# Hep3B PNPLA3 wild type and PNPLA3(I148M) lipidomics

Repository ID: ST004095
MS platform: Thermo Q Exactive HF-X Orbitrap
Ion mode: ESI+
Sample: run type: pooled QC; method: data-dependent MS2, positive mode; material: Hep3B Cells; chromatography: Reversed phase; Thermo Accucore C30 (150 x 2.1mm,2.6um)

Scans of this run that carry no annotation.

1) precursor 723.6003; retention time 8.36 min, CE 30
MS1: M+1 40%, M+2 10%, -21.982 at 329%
{"ions": [[723.6005,999],[61.9842,85],[467.3020,77],[203.0576,72],[208.8325,70],[184.0725,67]]}

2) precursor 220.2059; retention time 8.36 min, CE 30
{"ions": [[220.2056,999],[215.0529,359],[58.8946,81],[54.9627,79]]}

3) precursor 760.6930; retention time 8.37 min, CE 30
{"ions": [[302.8002,999],[384.3264,978],[89.0601,481],[733.9062,420],[435.0502,418],[696.8218,393],[401.3506,375],[479.7929,370],[249.0087,358],[179.8518,356],[367.2263,330],[89.9489,306]]}

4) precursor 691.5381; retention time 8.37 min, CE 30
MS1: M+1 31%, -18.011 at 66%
{"ions": [[184.0728,999],[302.7864,332],[316.9185,245],[193.2006,225],[459.7220,223],[351.1602,221],[144.1598,220],[541.6725,219],[638.2777,213],[442.9958,208],[530.7350,198]]}

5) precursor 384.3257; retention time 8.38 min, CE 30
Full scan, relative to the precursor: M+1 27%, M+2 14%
{"ions": [[302.7969,999],[105.0701,370],[384.3271,341],[95.8571,277],[129.9364,271],[271.3022,260],[62.0070,254],[249.9061,253]]}

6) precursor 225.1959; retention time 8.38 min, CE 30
{"ions": [[212.1390,999],[225.1959,977],[212.1518,273],[176.0589,207],[88.9928,177]]}

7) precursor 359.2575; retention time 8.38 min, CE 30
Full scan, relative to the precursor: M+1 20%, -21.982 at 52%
{"ions": [[214.6707,999],[143.1598,349],[64.2516,304],[302.7984,296],[101.6395,296],[173.5962,286],[283.6173,282],[327.7298,275],[51.5300,272],[57.6619,258]]}

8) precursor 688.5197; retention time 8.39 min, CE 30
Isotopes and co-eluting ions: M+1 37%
{"ions": [[302.7867,999],[89.0601,684],[184.0731,505],[406.7624,212],[125.8366,210],[348.2720,195],[61.9947,192]]}

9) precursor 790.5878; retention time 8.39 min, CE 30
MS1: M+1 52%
{"ions": [[302.7968,999],[701.8013,417],[701.8637,295],[260.0577,250],[388.4551,247],[184.0736,239],[409.9779,236],[120.0746,233],[63.9448,230],[188.9929,212]]}

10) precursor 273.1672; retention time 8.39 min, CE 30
{"ions": [[273.1665,999],[61.9850,110],[212.1141,95]]}

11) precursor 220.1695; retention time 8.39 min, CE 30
{"ions": [[220.1694,999],[138.1806,95],[64.9994,92],[82.0555,84],[159.8430,83],[98.1331,82],[50.9867,74]]}

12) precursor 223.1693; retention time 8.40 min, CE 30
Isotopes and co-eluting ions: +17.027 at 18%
{"ions": [[223.1689,999],[214.0645,714],[89.0599,320],[66.0735,179],[63.9849,162]]}

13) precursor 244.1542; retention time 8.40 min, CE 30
{"ions": [[214.6647,999],[214.6536,295],[221.0711,292],[68.8351,277],[203.3735,277],[68.1057,254],[66.3192,242],[86.8048,240],[187.6075,238],[77.8145,227],[70.0983,224],[51.5822,218],[56.5963,216],[52.5096,211]]}

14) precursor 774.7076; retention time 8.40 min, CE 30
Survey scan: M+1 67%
{"ions": [[211.7991,999],[74.0970,854],[184.0730,560],[302.7862,272],[384.3261,229],[211.7825,198],[211.8094,194],[93.0748,130],[748.4135,128],[62.0355,127],[135.9060,126],[209.0527,124]]}

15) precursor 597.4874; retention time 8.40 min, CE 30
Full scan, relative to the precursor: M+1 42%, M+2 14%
{"ions": [[302.7893,999],[277.0066,207],[115.8849,198],[526.4165,191],[413.3643,186],[274.9662,178],[270.7577,175],[159.9145,168],[393.6665,165]]}

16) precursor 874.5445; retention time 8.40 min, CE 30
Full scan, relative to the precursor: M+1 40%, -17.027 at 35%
{"ions": [[302.7824,999],[843.2999,460],[791.4149,435],[799.6140,426],[371.9184,401],[384.3984,395],[196.9953,389],[269.1653,389],[64.0252,376],[254.1308,369],[150.1917,368],[93.9999,361]]}

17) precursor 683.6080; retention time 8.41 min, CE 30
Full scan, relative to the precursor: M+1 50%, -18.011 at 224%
{"ions": [[384.3260,999],[302.7891,339],[320.8214,219],[105.0701,209],[96.0108,205],[381.3819,196],[273.0593,184],[69.0490,179],[112.9766,178],[117.0021,174]]}

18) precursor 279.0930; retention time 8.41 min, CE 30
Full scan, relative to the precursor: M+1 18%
{"ions": [[279.0929,999],[149.0232,104],[53.0831,57],[85.8959,56]]}

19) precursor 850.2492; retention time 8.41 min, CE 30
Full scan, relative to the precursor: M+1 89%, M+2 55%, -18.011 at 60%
{"ions": [[355.0701,999],[302.7947,933],[837.1722,739],[609.1788,702],[62.9783,674],[723.9111,671],[393.7800,666],[616.7321,636],[535.5125,633],[570.8929,626],[83.0998,595],[122.1148,592],[382.6727,580],[147.0965,577],[132.9028,573],[90.0099,551],[258.0719,543],[178.8847,509]]}

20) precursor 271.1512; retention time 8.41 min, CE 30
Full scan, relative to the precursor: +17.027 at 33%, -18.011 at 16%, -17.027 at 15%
{"ions": [[271.1510,999],[201.0377,223],[121.9416,218],[88.0947,217]]}

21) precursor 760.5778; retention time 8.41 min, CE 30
{"ions": [[384.3265,999],[323.8659,439],[520.2408,431],[85.9664,430],[537.4760,419],[148.0639,408],[102.0474,404],[103.9161,389],[184.7986,388],[80.0083,371]]}

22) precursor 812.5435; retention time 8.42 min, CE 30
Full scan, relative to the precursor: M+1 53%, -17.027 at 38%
{"ions": [[302.7964,999],[339.2889,671],[271.9236,584],[281.2647,578],[521.0969,554],[579.6755,542],[170.8181,528],[509.3144,525],[780.3631,495],[302.7790,486],[62.0503,462],[106.9254,418]]}

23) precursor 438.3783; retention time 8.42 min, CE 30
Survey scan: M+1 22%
{"ions": [[302.7860,999],[133.0857,606],[89.0599,409],[302.1407,375],[228.1874,340],[381.7618,330],[152.0324,326],[118.1099,313],[228.7529,297],[61.9394,290]]}

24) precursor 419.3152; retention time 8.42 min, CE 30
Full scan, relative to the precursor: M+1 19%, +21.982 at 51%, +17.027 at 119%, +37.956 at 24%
{"ions": [[302.7895,999],[57.0705,960],[324.7144,705],[401.7364,695],[71.0861,606]]}

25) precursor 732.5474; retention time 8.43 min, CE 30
{"ions": [[214.1651,999],[384.3242,297],[570.8913,251],[64.0744,225],[238.1612,225],[216.1599,222],[204.0037,221],[282.0164,218],[90.9541,216],[267.1022,211],[203.0902,199]]}

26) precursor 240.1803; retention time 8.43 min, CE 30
{"ions": [[195.1223,999],[217.0391,937],[89.0601,887],[73.0289,530],[221.8584,527],[236.7521,464],[152.1010,461],[161.1319,426]]}

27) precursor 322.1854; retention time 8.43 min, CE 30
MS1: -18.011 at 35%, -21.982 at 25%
{"ions": [[302.7873,999],[277.8580,822],[136.9238,805],[218.8100,805],[155.1001,785],[183.7995,662]]}

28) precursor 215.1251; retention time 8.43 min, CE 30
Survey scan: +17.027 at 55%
{"ions": [[215.1250,999],[192.0273,149],[164.9903,132],[67.9149,102],[80.0660,87]]}

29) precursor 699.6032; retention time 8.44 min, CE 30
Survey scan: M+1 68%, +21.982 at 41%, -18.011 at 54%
{"ions": [[358.3083,999],[253.7785,856],[98.9505,855],[163.9049,836],[423.5009,829],[367.4420,789],[500.6750,769],[549.9987,765]]}

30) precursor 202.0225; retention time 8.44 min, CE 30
{"ions": [[179.0062,999],[167.1064,323],[202.0221,158],[149.0961,134],[142.0078,82],[52.9262,79],[185.1177,77]]}

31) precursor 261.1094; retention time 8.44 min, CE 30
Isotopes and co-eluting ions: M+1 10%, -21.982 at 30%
{"ions": [[212.7752,999],[261.1098,804],[90.0382,180],[242.8924,175],[118.8666,150]]}

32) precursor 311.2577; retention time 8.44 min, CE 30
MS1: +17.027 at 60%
{"ions": [[302.7869,999],[73.0627,222],[255.8595,214],[116.0052,213],[108.9835,184]]}

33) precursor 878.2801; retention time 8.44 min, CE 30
{"ions": [[302.7952,999],[782.9584,409],[701.2365,379],[258.1142,328],[367.8871,316],[253.8456,301],[519.1398,294],[773.4608,293],[260.9518,292],[89.0598,280]]}

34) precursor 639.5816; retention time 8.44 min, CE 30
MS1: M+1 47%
{"ions": [[463.3981,999],[151.0241,940],[413.3773,931],[118.9298,920],[146.8729,860],[281.2923,829],[252.2713,827],[358.3100,810],[134.9177,784],[92.9730,739],[359.8580,733],[103.9008,671]]}

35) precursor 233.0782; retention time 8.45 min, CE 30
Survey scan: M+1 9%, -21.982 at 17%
{"ions": [[233.0777,999],[76.9626,382],[144.9868,378]]}

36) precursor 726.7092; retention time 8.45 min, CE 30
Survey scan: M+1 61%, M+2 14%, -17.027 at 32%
{"ions": [[214.8936,999],[184.0732,640],[302.7904,283],[381.3845,267],[713.3641,247],[128.0672,244],[273.9147,242],[474.2296,237],[390.3546,223],[62.0196,221],[83.9875,217],[66.9126,210],[294.8812,208],[199.9997,205],[124.1474,203]]}

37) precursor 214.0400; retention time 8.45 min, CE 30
{"ions": [[191.0236,999],[214.0399,204],[190.9875,149],[103.8955,78],[85.9440,77],[120.9045,68]]}

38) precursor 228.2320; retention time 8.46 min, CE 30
{"ions": [[228.2322,999],[215.1483,298],[149.0594,198],[205.0392,177],[205.2182,96],[91.9459,79]]}

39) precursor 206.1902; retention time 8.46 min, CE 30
{"ions": [[206.1902,999],[183.0376,115],[188.1075,108],[152.0707,105]]}

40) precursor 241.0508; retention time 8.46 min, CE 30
{"ions": [[241.0504,999],[177.0080,819],[158.0482,285],[206.1780,248],[61.9800,231],[83.0306,226]]}
